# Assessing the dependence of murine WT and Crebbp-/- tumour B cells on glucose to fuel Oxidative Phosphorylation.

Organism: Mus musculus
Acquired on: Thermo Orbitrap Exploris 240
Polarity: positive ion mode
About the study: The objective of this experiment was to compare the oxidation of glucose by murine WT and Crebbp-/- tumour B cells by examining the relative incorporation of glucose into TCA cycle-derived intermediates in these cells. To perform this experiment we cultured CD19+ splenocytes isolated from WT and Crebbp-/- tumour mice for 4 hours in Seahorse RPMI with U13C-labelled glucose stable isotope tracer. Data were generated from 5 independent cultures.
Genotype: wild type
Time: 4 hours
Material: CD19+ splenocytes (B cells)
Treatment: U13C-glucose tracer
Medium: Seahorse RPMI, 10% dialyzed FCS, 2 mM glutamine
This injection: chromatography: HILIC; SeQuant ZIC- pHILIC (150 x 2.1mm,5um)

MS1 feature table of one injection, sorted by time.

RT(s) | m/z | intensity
267 | 339.170 | 8.8e4
268 | 224.092 | 5.0e4
268 | 628.117 | 4.5e4
268 | 421.174 | 4.3e4
269 | 204.131 | 1.7e5
269 | 212.138 | 4.6e4
270 | 127.073 | 9.6e4
270 | 162.076 | 8.4e4
270 | 570.458 | 5.1e4
270 | 309.181 | 4.8e4
270 | 283.274 | 4.4e4
271 | 147.092 | 9.5e5
271 | 212.089 | 2.5e5
271 | 145.050 | 6.7e4
271 | 223.169 | 5.7e4
272 | 212.099 | 4.0e5
272 | 212.103 | 2.9e5
272 | 205.120 | 2.2e5
273 | 85.029 | 6.9e4
273 | 759.223 | 4.6e4
274 | 204.128 | 4.4e5
274 | 204.164 | 7.2e4
274 | 133.079 | 5.7e4
274 | 189.087 | 5.0e4
274 | 614.484 | 4.6e4
274 | 331.186 | 4.3e4
275 | 98.071 | 7.9e5
275 | 186.124 | 4.1e5
275 | 101.071 | 3.0e5
275 | 124.087 | 2.6e5
275 | 110.071 | 1.6e5
275 | 172.072 | 1.2e5
275 | 204.135 | 8.2e4
275 | 87.055 | 8.0e4
275 | 140.082 | 7.3e4
276 | 300.144 | 4.4e4
276 | 183.138 | 4.3e4
277 | 213.101 | 9.7e4
277 | 265.166 | 4.3e4
278 | 147.092 | 9.7e5
278 | 204.118 | 1.7e5
281 | 267.195 | 4.4e4
282 | 164.092 | 6.3e4
282 | 242.223 | 6.0e4
283 | 514.312 | 1.7e5
283 | 420.332 | 4.5e4
283 | 86.097 | 7.4e5
284 | 194.085 | 8.4e5
284 | 186.124 | 3.9e5
284 | 370.234 | 1.6e5
284 | 343.190 | 1.1e5
285 | 137.046 | 2.2e5
285 | 291.070 | 1.1e5
285 | 274.105 | 5.9e4
285 | 515.316 | 5.1e4
286 | 241.216 | 7.9e4
286 | 212.138 | 5.7e4
286 | 478.171 | 4.4e4
288 | 103.087 | 7.5e5
288 | 98.071 | 5.6e5
288 | 124.087 | 2.0e5
288 | 101.071 | 2.0e5
288 | 269.088 | 1.9e5
288 | 187.097 | 4.3e4
291 | 117.139 | 8.7e4
292 | 329.005 | 9.4e4
292 | 316.069 | 7.4e4
293 | 212.089 | 2.8e5
293 | 151.062 | 7.8e4
293 | 361.146 | 5.4e4
293 | 212.052 | 5.1e4
294 | 194.085 | 8.3e5
294 | 133.032 | 1.2e5
295 | 147.092 | 9.2e5
296 | 85.076 | 6.5e5
296 | 103.087 | 5.3e5
296 | 152.054 | 5.5e4
297 | 98.071 | 4.0e5
297 | 124.087 | 1.4e5
298 | 147.092 | 8.9e5
298 | 212.106 | 7.4e4
298 | 225.148 | 5.0e4
298 | 172.072 | 5.3e4
299 | 255.232 | 6.3e4
299 | 328.202 | 4.7e4
300 | 186.124 | 5.2e5
300 | 85.076 | 4.4e5
300 | 103.087 | 3.3e5
300 | 98.071 | 3.2e5
301 | 212.089 | 3.7e5
301 | 212.090 | 3.2e5
301 | 343.186 | 4.8e4
302 | 316.285 | 5.2e4
304 | 486.281 | 2.1e5
306 | 122.097 | 5.6e5
308 | 103.087 | 8.2e5
308 | 124.087 | 4.2e5
308 | 101.071 | 2.8e5
308 | 126.103 | 1.3e5
308 | 110.071 | 9.9e4
